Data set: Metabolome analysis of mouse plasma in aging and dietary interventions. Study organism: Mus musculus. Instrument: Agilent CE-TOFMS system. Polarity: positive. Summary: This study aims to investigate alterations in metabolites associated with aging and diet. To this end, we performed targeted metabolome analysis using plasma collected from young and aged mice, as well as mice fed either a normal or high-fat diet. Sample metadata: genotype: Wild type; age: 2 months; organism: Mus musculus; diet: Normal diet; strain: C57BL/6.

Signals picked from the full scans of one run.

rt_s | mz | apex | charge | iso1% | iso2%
35 | 165.059 | 4.9e3 | - | - | -
36 | 117.011 | 2.7e3 | - | - | -
36 | 116.996 | 4.1e3 | - | - | -
36 | 66.804 | 3.8e3 | - | - | -
37 | 68.022 | 4.2e3 | - | - | -
40 | 66.343 | 6.6e3 | - | - | -
40 | 67.295 | 2.5e3 | - | - | -
40 | 84.960 | 2.2e3 | - | - | -
41 | 64.016 | 3.1e3 | - | - | -
41 | 67.413 | 2.3e3 | - | - | -
42 | 267.229 | 2.4e3 | - | - | -
42 | 107.073 | 3.4e3 | - | - | -
42 | 67.451 | 2.3e3 | - | - | -
43 | 385.291 | 2.5e3 | - | - | -
44 | 165.063 | 5.4e3 | - | - | -
44 | 66.729 | 4.0e3 | - | - | -
44 | 66.550 | 4.8e3 | - | - | -
44 | 297.239 | 2.6e3 | 1 | 24 | -
46 | 67.389 | 2.4e3 | - | - | -
46 | 66.766 | 4.0e3 | - | - | -
47 | 66.469 | 5.6e3 | - | - | -
48 | 67.266 | 2.7e3 | - | - | -
48 | 385.299 | 2.4e3 | - | - | -
49 | 134.039 | 2.3e3 | - | - | -
50 | 197.224 | 2.2e3 | - | - | -
50 | 66.029 | 8.4e3 | - | - | -
50 | 153.036 | 6.0e3 | - | - | -
52 | 192.981 | 3.5e3 | - | - | -
52 | 162.995 | 3.4e3 | - | - | -
52 | 66.983 | 3.2e3 | - | - | -
54 | 66.277 | 7.5e3 | - | - | -
54 | 66.390 | 5.9e3 | - | - | -
54 | 165.059 | 5.6e3 | 1 | 20 | -
54 | 67.190 | 3.3e3 | - | - | -
54 | 197.229 | 2.4e3 | - | - | -
55 | 97.171 | 5.6e3 | - | - | -
55 | 83.150 | 3.0e3 | - | - | -
56 | 129.029 | 8.0e3 | - | - | -
56 | 67.446 | 2.3e3 | - | - | -
58 | 67.318 | 2.7e3 | - | - | -
